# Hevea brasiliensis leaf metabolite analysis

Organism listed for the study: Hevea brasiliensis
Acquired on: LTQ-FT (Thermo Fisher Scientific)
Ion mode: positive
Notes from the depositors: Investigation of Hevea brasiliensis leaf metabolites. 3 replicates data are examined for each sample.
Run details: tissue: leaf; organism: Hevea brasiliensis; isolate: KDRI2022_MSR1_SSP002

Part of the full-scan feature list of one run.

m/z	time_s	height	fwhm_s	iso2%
810.418	97	2.1e4	14	-
810.402	97	8.6e3	14	-
821.408	97	5.9e3	14	-
810.374	97	5.5e3	14	-
611.289	97	3.7e3	23	-
304.641	97	2.8e3	83	-
631.265	131	2.7e3	53	-
810.420	177	1.1e4	16	-
810.404	177	5.3e3	16	-
810.377	177	2.8e3	16	-
810.403	276	1.1e4	13	-
821.410	276	8.3e3	13	-
810.375	276	7.1e3	13	-
610.277	276	5.6e3	23	-
609.295	276	3.5e3	23	-
821.393	276	2.8e3	19	-
631.270	302	1.7e4	13	-
1124.750	302	5.6e3	18	-
611.267	302	5.3e3	18	-
607.255	302	4.0e3	36	-
821.897	302	2.9e3	25	-
311.994	305	7.1e3	7	-
304.633	305	3.3e3	13	-
607.265	307	1.3e4	34	-
309.991	307	5.2e3	31	-
540.613	307	5.1e3	26	-
816.986	309	1.4e4	8	-
814.989	309	1.1e4	7	-
311.995	309	8.4e3	11	-
818.984	309	6.6e3	9	-
307.998	309	6.5e3	32	-
305.136	309	2.8e3	27	-
1119.725	311	4.2e3	18	-
380.032	313	1.3e4	9	-
304.641	313	8.1e3	19	-
469.354	313	3.4e3	16	-
405.459	313	3.1e3	16	-
235.177	314	1.5e4	11	-
249.206	314	7.3e3	9	-
822.409	314	5.3e3	10	-
304.634	314	4.7e3	23	-
208.039	314	3.8e3	12	-
266.233	314	3.4e3	7	-
491.336	316	5.2e3	12	-
271.183	316	4.6e3	18	-
1123.646	316	4.6e3	12	-
1123.597	316	4.5e3	55	-
540.947	316	4.3e3	19	-
271.188	320	2.1e4	16	-
610.275	320	6.9e3	27	-
271.186	320	3.3e3	19	-
380.032	321	1.7e4	8	-
249.206	321	1.0e4	7	-
376.034	321	9.5e3	24	-
1118.723	321	6.3e3	19	-
249.204	321	3.7e3	19	-
311.995	323	8.5e3	14	-
625.276	323	7.1e3	31	-
811.377	323	4.8e3	22	-
380.023	323	4.8e3	24	-
266.233	323	4.2e3	8	-
249.202	323	4.1e3	19	-
380.028	323	3.9e3	15	-
377.032	323	3.1e3	19	-
405.208	323	3.1e3	10	-
829.394	325	7.7e3	15	-
507.310	325	6.7e3	7	-
569.827	326	6.7e3	13	-
608.268	326	4.4e3	28	-
448.753	328	1.0e4	8	-
298.801	328	1.0e4	5	-
289.160	328	5.3e3	10	-
212.842	330	2.2e4	7	-
890.492	330	1.8e4	7	-
287.156	330	1.8e4	10	-
296.798	330	1.6e4	7	-
287.160	330	1.5e4	14	-
380.755	330	1.3e4	8	-
464.722	330	1.2e4	8	-
548.668	330	1.2e4	10	-
380.761	330	1.1e4	8	-
974.454	330	1.0e4	7	-
532.714	330	6.9e3	8	-
466.710	330	3.9e3	7	-
309.004	330	3.3e3	13	-
1141.659	331	2.3e4	25	-
886.533	331	2.2e4	7	-
273.137	331	2.0e4	17	-
970.495	331	1.8e4	7	-
464.712	331	1.3e4	8	-
208.884	331	8.4e3	8	-
716.578	331	8.3e3	8	-
647.227	331	4.3e3	12	-
968.497	333	2.0e4	7	-
1054.456	333	1.6e4	7	-
1052.459	333	1.5e4	5	-
630.669	333	1.4e4	6	-
636.645	333	1.0e4	8	-
376.803	333	7.3e3	10	-
374.814	333	6.5e3	10	-
206.885	335	2.3e4	11	-
542.712	335	2.2e4	7	-
374.805	335	2.2e4	7	-
290.845	335	2.1e4	9	-
962.539	335	2.1e4	7	-
610.719	335	2.0e4	9	-
458.756	335	2.0e4	12	-
626.666	335	1.7e4	7	-
546.728	335	1.7e4	10	-
710.621	335	1.5e4	10	-
694.681	335	1.5e4	7	-
794.601	335	1.5e4	9	-
292.840	335	1.4e4	9	-
358.835	335	1.4e4	7	-
630.689	335	1.4e4	6	-
544.709	335	1.3e4	5	-
794.574	335	1.3e4	10	-
460.754	335	1.3e4	7	-
528.756	335	1.1e4	9	-
544.722	335	1.1e4	12	-
778.643	335	1.0e4	7	-
274.873	335	9.7e3	10	-
292.843	335	9.0e3	10	-
376.797	335	7.6e3	8	-
442.796	336	1.4e4	10	-
539.625	336	1.4e4	10	-
245.115	338	9.1e3	17	-
273.131	338	8.0e3	10	-
1142.658	338	7.1e3	23	-
273.134	338	6.6e3	15	-
647.210	338	4.3e3	20	-
1139.616	342	8.6e3	25	-
380.032	343	1.9e4	4	-
304.151	343	1.8e4	7	-
557.111	343	1.1e4	11	-
373.030	343	6.8e3	6	-
266.233	345	4.1e3	12	-
1123.679	346	1.6e4	7	-
393.090	346	1.1e4	6	-
366.080	346	8.4e3	9	-
304.641	346	5.3e3	18	-
381.076	346	3.9e3	7	-
311.988	346	2.7e3	9	-
448.166	348	1.8e4	6	-
441.100	348	1.6e4	6	-
464.939	348	1.2e4	9	-
311.995	348	1.0e4	10	-
562.916	348	8.5e3	9	-
699.116	348	7.7e3	7	-
605.019	348	6.7e3	12	-
660.893	348	6.6e3	9	-
707.258	348	6.0e3	13	-
475.162	348	4.3e3	6	-
1119.727	348	4.2e3	13	-
266.158	349	1.6e4	7	-
309.991	349	7.2e3	13	-
339.064	349	5.7e3	8	-
373.911	349	5.7e3	7	-
610.274	349	5.3e3	13	-
455.998	349	4.6e3	6	-
304.642	349	4.0e3	4	-
464.947	349	3.2e3	7	-
512.949	350	1.4e4	10	-
595.035	350	1.0e4	10	-
528.839	350	9.4e3	9	-
414.972	350	8.0e3	8	-
610.926	350	7.9e3	9	-
377.032	350	3.7e3	31	-
279.043	350	3.5e3	6	-
665.039	352	5.7e3	12	-
589.044	352	4.8e3	17	-
379.039	353	1.2e4	22	-
497.058	353	1.0e4	27	-
713.132	355	8.8e3	6	-
293.140	357	6.4e3	6	-
293.143	357	4.7e3	6	-
489.193	358	7.8e3	12	-
497.041	358	3.1e3	17	-
859.403	362	4.2e3	23	-
821.407	362	4.0e3	11	-
811.902	362	3.4e3	14	-
606.188	364	1.8e4	9	-
380.107	364	1.4e4	10	-
445.086	364	9.5e3	7	-
652.221	364	8.1e3	12	-
652.202	364	7.8e3	20	-
258.105	364	4.6e3	10	-
304.633	364	3.7e3	31	-
328.124	366	2.0e4	10	-
490.161	366	1.9e4	13	-
379.039	366	1.1e4	16	-
343.123	366	9.6e3	7	-
439.129	366	6.0e3	9	-
481.116	366	5.2e3	11	-
328.117	366	5.0e3	11	-
358.135	366	4.7e3	9	-
233.063	366	3.6e3	15	-
383.115	369	1.4e4	9	-
244.079	369	9.0e3	6	-
434.187	369	8.2e3	10	-
328.122	369	4.4e3	11	-
470.124	369	4.4e3	9	-
290.070	371	1.2e4	12	-
380.098	371	1.2e4	13	-
249.206	371	1.0e4	28	-
290.074	371	8.1e3	12	-
378.160	371	6.3e3	8	-
476.161	371	6.2e3	18	-
609.119	371	5.3e3	14	-
441.100	371	4.6e3	12	-
810.440	371	3.6e3	28	-
405.459	371	3.3e3	11	-
810.400	373	2.2e4	23	-
810.373	373	2.0e4	20	-
462.182	373	1.9e4	8	-
203.053	373	1.8e4	9	-
371.102	373	1.5e4	10	-
461.135	373	1.3e4	10	-
244.079	373	1.2e4	7	-
304.641	373	8.3e3	23	-
325.120	373	8.2e3	12	-
233.063	373	6.2e3	13	-
540.612	373	6.1e3	18	-
304.634	373	5.9e3	53	-
383.106	373	4.7e3	9	-
1103.704	373	3.7e3	13	-
405.196	373	3.2e3	24	-
497.050	373	2.8e3	30	-
203.050	375	9.0e3	11	-
337.103	375	7.6e3	7	-
405.208	375	4.8e3	14	-
342.132	375	4.5e3	7	-
380.103	375	4.4e3	12	-
382.030	375	3.8e3	21	-
533.152	376	1.4e4	13	-
203.051	376	1.1e4	9	-
315.129	376	8.4e3	7	-
337.108	376	6.9e3	7	-
491.164	376	6.3e3	7	-
381.079	378	1.9e4	21	-
261.102	378	1.4e4	10	-
459.137	378	1.2e4	7	-
263.574	378	1.2e4	10	-
549.168	378	7.7e3	7	-
468.142	378	6.3e3	9	-
869.258	380	2.0e4	6	-
869.228	380	1.3e4	6	-
864.271	380	1.2e4	10	-
623.186	380	1.2e4	6	-
542.161	380	7.7e3	9	-
864.302	381	1.3e4	11	-
236.184	381	6.6e3	10	-
249.202	381	5.2e3	56	-
289.091	381	5.0e3	13	-
204.086	381	4.1e3	13	-
523.186	383	1.3e4	11	-
667.230	384	1.9e4	16	-
509.148	384	1.6e4	8	-
482.185	384	8.6e3	7	-
362.097	386	2.0e4	11	-
504.193	386	2.0e4	8	-
851.265	386	1.7e4	8	-
846.310	386	1.6e4	8	-
847.294	386	1.5e4	8	-
343.116	386	1.2e4	17	-
666.245	386	9.5e3	7	-
289.092	386	8.7e3	7	-
351.128	386	7.0e3	15	-
702.212	386	6.8e3	11	-
351.119	386	3.7e3	10	-
1188.427	387	1.4e4	7	-
381.070	387	1.2e4	15	-
1387.000	387	1.1e4	15	-
204.087	387	7.5e3	17	-
883.259	387	6.4e3	12	-
723.196	389	2.2e4	15	-
353.611	389	1.9e4	18	-
249.206	389	1.3e4	36	-
685.209	389	1.3e4	15	-
255.093	389	1.1e4	9	-
1206.929	389	9.3e3	9	-
685.229	389	8.8e3	12	-
1065.313	389	7.7e3	12	-
380.022	389	7.2e3	35	-
522.694	389	6.8e3	12	-
1046.361	389	3.8e3	12	-
353.602	391	2.2e4	15	-
353.613	391	2.2e4	10	-
702.285	391	1.7e4	16	-
875.222	391	1.7e4	16	-
875.255	391	1.5e4	10	-
792.338	391	1.4e4	8	-
1215.441	391	1.4e4	9	-
1388.447	391	1.1e4	14	-
599.279	391	1.1e4	11	-
533.219	391	1.1e4	9	-
311.995	391	1.0e4	14	-
271.188	391	1.0e4	23	-
1218.894	391	8.9e3	10	-
1388.944	391	8.9e3	13	-
1388.980	391	8.8e3	8	-
234.085	391	8.5e3	12	-
548.143	391	8.5e3	8	-
951.398	391	8.1e3	13	-
524.670	391	4.3e3	8	-
234.088	391	2.9e3	9	-
1217.387	393	2.2e4	16	-
712.200	393	9.4e3	9	-
245.076	393	7.9e3	14	-
1054.316	393	7.5e3	10	-
1046.259	393	6.3e3	16	-
359.770	393	4.1e3	9	-
704.181	395	1.9e4	10	-
1049.312	395	1.5e4	17	-
366.100	395	1.2e4	19	-
696.225	395	1.1e4	13	-
704.703	395	9.2e3	16	-
245.073	395	9.0e3	14	-
266.233	395	6.8e3	14	-
362.088	395	6.0e3	14	-
1049.375	395	5.1e3	17	-
721.238	397	1.8e4	10	-
374.166	397	1.3e4	11	-
381.036	397	5.5e3	24	-
249.204	397	5.3e3	23	-
915.252	399	1.1e4	7	-
981.977	399	4.7e3	11	-
374.156	399	2.7e3	8	-
383.102	401	2.3e4	7	-
479.134	401	1.7e4	7	-
502.153	401	1.6e4	8	-
619.139	401	1.3e4	8	-
966.273	401	9.3e3	8	-
587.204	401	6.9e3	9	-
287.071	401	5.1e3	10	-
405.207	401	5.0e3	11	-
405.447	401	3.7e3	20	-
379.112	401	3.4e3	8	-
377.042	403	2.1e4	29	-
624.156	403	1.7e4	10	-
515.083	403	1.2e4	8	-
579.151	403	9.2e3	8	-
372.228	403	8.2e3	6	-
407.116	403	7.5e3	6	-
513.086	403	7.5e3	10	-
359.765	403	5.9e3	22	-
383.093	403	4.1e3	7	-
716.236	404	1.4e4	6	-
379.039	404	1.3e4	27	-
561.134	404	8.6e3	7	-
304.641	404	8.3e3	31	-
490.177	406	2.1e4	22	-
567.151	406	6.4e3	6	-
321.115	407	7.6e3	6	-
495.126	407	3.8e3	13	-
1124.650	409	3.0e3	12	-
746.316	410	1.1e4	14	-
746.293	410	7.3e3	24	-
373.164	410	3.1e3	12	-
471.093	412	1.2e4	9	-
744.083	412	4.6e3	18	-
377.042	413	2.2e4	31	-
351.126	413	1.8e4	8	-
346.171	413	1.1e4	8	-
469.354	413	1.1e4	15	-
605.124	413	1.1e4	6	-
611.141	413	6.3e3	6	-
413.060	413	5.7e3	8	-
584.203	413	5.3e3	8	-
487.045	413	4.9e3	8	-
589.149	413	4.8e3	11	-
1120.728	413	4.2e3	33	-
379.034	413	3.9e3	17	-
610.212	413	3.8e3	31	-
351.118	413	3.6e3	6	-
626.279	413	3.5e3	15	-
579.270	413	3.4e3	12	-
247.043	415	2.0e4	9	-
589.159	415	2.0e4	11	-
493.078	415	1.7e4	9	-
607.265	415	1.5e4	31	-
242.087	415	1.1e4	8	-
356.061	415	8.8e3	6	-
233.063	415	8.2e3	5	-
247.038	415	8.0e3	9	-
591.145	415	7.3e3	10	-
247.041	415	6.6e3	9	-
305.142	415	4.8e3	36	-
509.042	415	4.6e3	8	-
473.067	415	3.4e3	6	-
242.083	415	3.1e3	9	-
457.103	415	2.9e3	6	-
473.082	416	2.1e4	8	-
612.209	416	5.0e3	9	-
405.208	416	4.5e3	40	-
311.001	416	4.3e3	21	-
382.029	416	4.1e3	11	-
349.071	416	4.1e3	6	-
811.904	416	4.0e3	29	-
244.034	416	3.6e3	8	-
